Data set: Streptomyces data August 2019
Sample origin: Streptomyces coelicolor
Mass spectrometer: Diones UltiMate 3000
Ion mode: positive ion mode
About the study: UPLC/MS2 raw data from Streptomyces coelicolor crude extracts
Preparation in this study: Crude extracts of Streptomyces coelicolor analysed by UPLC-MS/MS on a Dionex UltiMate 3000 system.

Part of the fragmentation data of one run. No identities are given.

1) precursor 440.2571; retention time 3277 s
75.8854|5, 94.0296|40, 94.0665|6, 195.8817|5, 270.1850|10, 287.2013|12, 302.2127|27, 330.2065|70, 363.2074|20, 395.2341|25, 423.2275|100, 440.2577|22

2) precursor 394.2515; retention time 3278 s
57.9195|4, 142.9518|5, 324.1023|5, 366.2534|34, 377.2224|9, 394.2489|100

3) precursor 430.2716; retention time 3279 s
206.0924|26, 242.0917|3, 257.0759|2, 257.1168|15, 258.1216|3, 345.1009|3, 382.2493|14, 412.2595|43, 430.2706|100

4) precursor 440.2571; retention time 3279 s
94.0295|31, 116.8824|6, 156.9265|5, 234.1329|5, 270.1861|11, 287.2012|8, 302.2101|37, 330.2068|68, 363.2057|12, 379.2372|8, 394.4871|7, 395.2322|28, 423.2281|100, 440.2544|7

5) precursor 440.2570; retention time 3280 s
74.9891|6, 94.0295|53, 131.8831|6, 270.1856|10, 287.2015|7, 302.2121|36, 330.2063|80, 363.2062|27, 395.2330|33, 423.2273|100, 440.2559|10

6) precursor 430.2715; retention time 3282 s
64.9257|2, 183.0245|2, 206.0926|27, 257.1168|9, 369.2162|3, 382.2501|13, 384.2655|3, 412.2592|38, 430.2706|100

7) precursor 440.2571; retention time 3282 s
61.0337|5, 86.9307|5, 94.0294|41, 119.8473|7, 227.1807|8, 270.1849|13, 276.2011|6, 287.1997|10, 302.2122|43, 330.2052|100, 363.2080|25, 391.2004|9, 395.2318|34, 423.2277|99, 440.2562|26

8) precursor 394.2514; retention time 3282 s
366.2544|60, 376.2385|10, 377.2220|10, 394.2495|100

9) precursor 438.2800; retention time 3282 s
89.0618|6, 172.0783|4, 291.0637|5, 389.2231|25, 390.4545|6, 420.2655|100, 432.2148|5, 438.2758|11

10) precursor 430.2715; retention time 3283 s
115.0355|2, 206.0927|24, 242.0929|3, 257.1167|12, 359.8712|2, 369.2200|2, 382.2487|16, 412.2597|37, 430.2706|100

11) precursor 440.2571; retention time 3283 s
81.9775|6, 94.0295|32, 115.1552|6, 270.1846|12, 287.2004|11, 302.2119|33, 330.2067|79, 363.2065|33, 379.2370|7, 395.2324|29, 422.2648|7, 423.2286|100, 440.2574|11

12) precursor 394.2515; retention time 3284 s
58.0809|4, 128.0593|6, 165.8663|5, 257.7977|5, 366.2541|58, 376.2389|6, 377.2216|9, 394.2487|100

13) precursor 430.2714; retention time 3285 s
188.0829|2, 206.0923|29, 242.0920|3, 243.2834|2, 257.1159|15, 321.2154|2, 369.2202|3, 382.2517|12, 384.2638|2, 394.2511|2, 412.2602|47, 430.2710|100

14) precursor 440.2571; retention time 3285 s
94.0294|34, 136.0801|5, 270.1854|6, 287.2009|9, 302.2127|32, 330.2064|75, 363.2072|29, 379.2384|11, 389.1969|6, 391.2028|6, 395.2383|35, 422.2796|8, 423.2273|100

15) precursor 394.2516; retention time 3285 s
56.9815|4, 84.9046|4, 186.7787|4, 335.3867|5, 366.2538|48, 377.2223|19, 394.2482|100

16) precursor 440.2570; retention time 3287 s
50.0351|6, 82.1128|5, 94.0293|46, 177.0659|8, 217.1420|7, 270.1850|13, 287.2022|11, 302.2117|39, 330.2069|86, 346.7418|8, 363.2067|26, 379.2355|7, 395.2337|15, 423.2267|100

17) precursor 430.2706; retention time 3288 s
175.0869|2, 176.0902|3, 194.0457|1, 195.9180|1, 206.0923|24, 242.0928|7, 257.1172|14, 316.1835|2, 382.2491|10, 394.2497|2, 412.2597|36, 430.2706|100

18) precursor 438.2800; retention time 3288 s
389.2220|16, 420.2658|100, 438.2737|17

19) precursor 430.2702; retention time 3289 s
175.0859|3, 176.0894|2, 177.0930|2, 202.0975|2, 206.0930|23, 242.0923|3, 257.1152|15, 361.7085|2, 382.2487|14, 402.0830|2, 412.2602|41, 430.2708|100

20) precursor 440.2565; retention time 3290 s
94.0293|40, 267.2498|5, 270.1856|9, 298.1810|8, 302.2121|34, 330.2066|70, 363.2065|12, 395.2368|9, 423.2274|100

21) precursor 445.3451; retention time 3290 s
91.0582|9, 192.1384|100, 299.2584|11, 359.0300|8, 445.3438|10

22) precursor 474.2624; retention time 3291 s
357.2193|11, 375.2279|22, 439.2237|30, 457.2336|100

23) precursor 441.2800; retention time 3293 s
94.0297|9, 103.8922|4, 147.0553|11, 155.1492|4, 175.0867|100, 177.0661|40, 189.1022|7, 232.2068|5, 313.0259|5, 331.2118|10, 349.2267|20, 377.2230|25, 381.2538|7, 385.2452|6, 409.2487|74, 424.2309|20

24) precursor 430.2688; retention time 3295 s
175.0868|11, 176.0909|12, 177.0934|4, 206.0927|24, 242.0925|2, 257.1158|12, 369.2160|2, 382.2466|12, 384.2653|2, 412.2602|42, 430.2701|100

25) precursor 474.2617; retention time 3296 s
206.0933|4, 298.9026|4, 375.2295|18, 439.2225|30, 457.2335|100

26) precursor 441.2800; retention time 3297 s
134.9066|5, 144.8875|4, 147.0556|19, 175.0866|100, 177.0662|56, 189.1649|7, 349.2274|25, 364.2163|6, 377.2238|26, 381.2551|24, 409.2495|74, 424.2224|5

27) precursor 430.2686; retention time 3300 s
171.0753|2, 175.0865|18, 176.0900|14, 177.0929|10, 198.1903|2, 204.1129|3, 206.0929|20, 242.0935|3, 257.1151|12, 362.3731|2, 382.2476|11, 402.2719|2, 412.2599|36, 430.2705|100

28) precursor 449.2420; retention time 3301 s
197.0695|4, 247.1670|100, 417.2186|10, 449.2422|13

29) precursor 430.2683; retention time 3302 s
107.9333|1, 175.0870|17, 176.0903|22, 177.0929|11, 206.0927|16, 207.2555|2, 242.0927|3, 257.1152|12, 271.9712|2, 311.8523|2, 333.0080|2, 382.2489|10, 402.2754|4, 412.2590|35, 430.2702|100

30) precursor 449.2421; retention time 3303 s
247.1669|100, 417.2146|12, 449.2403|12

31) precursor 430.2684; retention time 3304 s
61.9162|2, 109.0649|2, 157.8583|2, 175.0868|15, 176.0903|23, 177.0926|10, 181.1862|2, 206.0925|21, 242.0921|2, 250.9402|2, 257.1172|14, 369.2144|3, 382.2499|11, 402.2751|9, 412.2601|30, 430.2700|100

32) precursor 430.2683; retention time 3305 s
95.9319|2, 110.1053|2, 175.0873|19, 176.0903|25, 177.0928|12, 178.0942|3, 188.8067|2, 194.0095|2, 206.0923|23, 212.0815|3, 242.0927|3, 257.1165|9, 369.2160|3, 382.2498|9, 384.2658|2, 402.2719|4, 412.2590|40, 430.2702|100

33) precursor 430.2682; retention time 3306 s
83.0861|2, 110.1048|2, 112.9026|1, 137.0508|2, 175.0865|17, 176.0899|21, 177.0930|9, 184.9866|2, 206.0921|16, 257.1153|12, 382.2474|13, 384.2629|2, 402.2727|3, 412.2595|35, 430.2703|100

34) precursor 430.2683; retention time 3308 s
66.0792|2, 82.0737|2, 95.0864|2, 120.0889|2, 123.1167|2, 175.0863|15, 176.0898|24, 177.0931|11, 206.0919|16, 223.9141|2, 235.7989|2, 242.0921|3, 257.1161|10, 283.8055|2, 382.2489|10, 398.2391|2, 402.2714|3, 412.2600|35, 430.2698|100

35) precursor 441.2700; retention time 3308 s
64.9361|5, 81.8669|7, 147.0557|26, 161.0718|6, 175.0865|77, 177.0656|51, 187.0507|10, 189.1632|7, 232.2061|11, 249.1859|7, 349.2283|39, 377.2238|32, 381.2530|24, 409.2500|100, 424.2318|21

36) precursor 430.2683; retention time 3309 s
90.1052|2, 169.8830|2, 175.0867|19, 176.0901|25, 177.0926|18, 206.0928|23, 237.2815|2, 257.1168|14, 268.0662|2, 366.9780|2, 369.2180|3, 382.2490|10, 402.2729|3, 412.2597|33, 430.2698|100

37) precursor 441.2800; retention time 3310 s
138.1670|5, 147.0551|18, 171.1366|5, 175.0869|84, 177.0659|63, 184.1740|5, 187.0504|6, 212.1510|5, 232.2066|16, 249.1851|6, 349.2270|27, 377.2225|22, 381.2534|23, 409.2490|100, 414.4648|5, 424.2253|9

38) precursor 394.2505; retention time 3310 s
196.0897|4, 242.0901|4, 338.2583|19, 359.2085|6, 366.2541|100, 376.2377|68, 377.2239|7, 394.2494|94

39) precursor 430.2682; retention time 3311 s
96.0900|3, 175.0871|16, 176.0899|29, 177.0930|15, 178.0957|3, 206.0929|20, 257.1166|9, 382.2468|18, 398.2433|3, 402.2713|5, 412.2596|29, 430.2709|100

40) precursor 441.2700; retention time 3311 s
58.0322|4, 117.1059|5, 147.0558|17, 175.0866|69, 177.0658|85, 260.0230|4, 331.2107|5, 335.9489|4, 349.2274|39, 377.2207|35, 381.2531|22, 391.2349|6, 409.2485|100, 424.2235|5
